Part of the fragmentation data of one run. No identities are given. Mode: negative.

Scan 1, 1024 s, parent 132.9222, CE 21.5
100.932 : 7.7
115.919 : 100.0
116.919 : 4.6
132.922 : 17.7

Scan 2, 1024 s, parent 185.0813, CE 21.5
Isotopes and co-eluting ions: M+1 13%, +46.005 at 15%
81.988 : 6.4
84.004 : 6.8
123.080 : 13.8
125.096 : 34.2
139.888 : 7.9
140.898 : 77.1
141.091 : 100.0
141.904 : 9.2
156.894 : 99.3
185.081 : 74.4

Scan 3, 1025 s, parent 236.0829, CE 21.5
91.930 : 20.7
103.919 : 26.1
133.976 : 7.8
145.929 : 13.4
174.009 : 24.7
176.024 : 77.1
178.040 : 100.0
203.942 : 11.2
204.940 : 10.7
236.085 : 17.6

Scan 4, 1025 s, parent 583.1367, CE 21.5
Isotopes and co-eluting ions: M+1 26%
51.929 : 14.7
70.910 : 69.8
100.932 : 40.0
115.919 : 56.1
144.922 : 100.0
329.009 : 12.3
379.466 : 14.5
472.752 : 15.6
553.837 : 13.0

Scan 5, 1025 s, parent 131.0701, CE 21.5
85.065 : 23.3
87.044 : 67.0
98.938 : 7.6
99.924 : 31.6
113.023 : 8.6
113.925 : 100.0
131.070 : 36.7

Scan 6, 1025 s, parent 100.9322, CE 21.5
83.929 : 0.7
100.932 : 100.0

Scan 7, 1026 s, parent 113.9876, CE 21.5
57.033 : 2.4
59.049 : 2.4
68.994 : 100.0
69.998 : 84.6
97.930 : 17.6
113.988 : 17.0

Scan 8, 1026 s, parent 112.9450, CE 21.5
68.994 : 100.0

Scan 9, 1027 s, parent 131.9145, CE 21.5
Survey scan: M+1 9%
99.924 : 6.2
100.932 : 6.9
115.919 : 100.0

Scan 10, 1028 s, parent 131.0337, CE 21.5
85.064 : 27.0
87.044 : 75.2
98.938 : 7.9
99.924 : 26.6
113.023 : 9.5
113.925 : 100.0
131.034 : 27.8

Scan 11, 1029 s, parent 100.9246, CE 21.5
70.988 : 2.4
70.992 : 3.6
100.925 : 100.0

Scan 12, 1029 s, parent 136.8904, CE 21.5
80.042 : 1.5
82.888 : 1.6
93.033 : 12.8
93.045 : 1.9
136.891 : 100.0

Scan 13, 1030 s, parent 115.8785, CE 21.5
99.924 : 100.0
115.876 : 5.7

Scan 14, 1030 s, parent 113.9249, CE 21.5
57.033 : 1.4
59.049 : 1.7
68.994 : 49.7
69.998 : 41.9
70.029 : 1.1
97.930 : 9.4
113.925 : 100.0

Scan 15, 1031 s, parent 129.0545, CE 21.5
68.969 : 100.0
84.984 : 4.5
85.028 : 12.7
99.924 : 19.8
101.023 : 9.6
129.054 : 8.3

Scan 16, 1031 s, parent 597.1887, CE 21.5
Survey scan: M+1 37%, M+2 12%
100.932 : 16.0
112.984 : 16.2
115.919 : 45.3
158.974 : 100.0
305.001 : 3.1
342.692 : 2.9
359.024 : 3.3
501.070 : 3.0
519.138 : 3.0
542.047 : 3.0

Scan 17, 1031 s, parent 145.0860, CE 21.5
69.026 : 34.4
83.049 : 3.1
99.924 : 5.2
100.932 : 62.6
101.059 : 5.8
101.933 : 8.8
115.919 : 100.0
116.919 : 8.7
116.927 : 4.2
145.086 : 3.6

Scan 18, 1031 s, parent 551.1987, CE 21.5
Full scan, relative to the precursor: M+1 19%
68.994 : 13.3
112.984 : 100.0
114.033 : 2.1
232.998 : 2.1
350.664 : 2.2
428.851 : 2.1

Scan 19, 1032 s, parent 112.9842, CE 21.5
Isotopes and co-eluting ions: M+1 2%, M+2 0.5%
68.994 : 100.0
69.980 : 2.0
112.984 : 9.7

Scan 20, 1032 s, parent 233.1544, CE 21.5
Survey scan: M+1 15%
83.049 : 1.6
97.064 : 1.1
155.920 : 1.0
159.065 : 3.0
188.943 : 1.6
200.939 : 1.5
201.940 : 1.3
230.020 : 1.2
233.154 : 100.0

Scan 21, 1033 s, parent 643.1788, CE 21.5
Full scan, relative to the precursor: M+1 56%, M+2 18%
60.079 : 2.7
100.932 : 15.6
115.919 : 45.9
158.974 : 100.0
309.718 : 3.0
421.831 : 3.4
517.348 : 3.1

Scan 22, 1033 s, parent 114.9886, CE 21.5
68.994 : 23.0
71.007 : 6.0
71.011 : 2.9
71.049 : 2.1
97.930 : 12.5
99.924 : 100.0

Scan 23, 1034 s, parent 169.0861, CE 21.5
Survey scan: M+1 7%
71.049 : 13.3
97.065 : 5.3
110.861 : 3.1
125.060 : 9.2
125.096 : 100.0
169.086 : 37.4

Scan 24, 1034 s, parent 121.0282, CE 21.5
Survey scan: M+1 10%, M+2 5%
94.028 : 5.6
121.028 : 100.0

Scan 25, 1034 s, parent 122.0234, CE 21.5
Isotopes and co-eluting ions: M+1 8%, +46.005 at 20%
58.006 : 4.7
94.028 : 36.3
107.878 : 4.1
122.024 : 100.0

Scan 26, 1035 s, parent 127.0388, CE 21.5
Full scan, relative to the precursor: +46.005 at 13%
66.966 : 32.1
76.006 : 29.6
83.049 : 100.0
127.038 : 29.2

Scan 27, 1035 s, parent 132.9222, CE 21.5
100.932 : 7.0
115.919 : 100.0
116.920 : 4.8
132.922 : 19.2

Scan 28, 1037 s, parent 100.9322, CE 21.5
99.924 : 31.2
100.902 : 0.6
100.925 : 28.0
100.932 : 100.0
100.966 : 0.6
101.023 : 0.6

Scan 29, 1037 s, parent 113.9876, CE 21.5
57.033 : 2.4
59.049 : 2.7
68.994 : 100.0
69.998 : 88.9
70.028 : 2.2
97.930 : 24.1
113.988 : 15.2

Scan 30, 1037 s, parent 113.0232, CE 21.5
68.994 : 100.0

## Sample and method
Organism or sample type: Solanum lycopersicum
Instrument: Thermo Q Exactive Plus Orbitrap
Material: roots
Extract: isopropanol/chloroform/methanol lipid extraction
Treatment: hypoxia (48 h waterlogging)
Method: C30 reversed phase, negative mode
Strain: Moneymaker
Study: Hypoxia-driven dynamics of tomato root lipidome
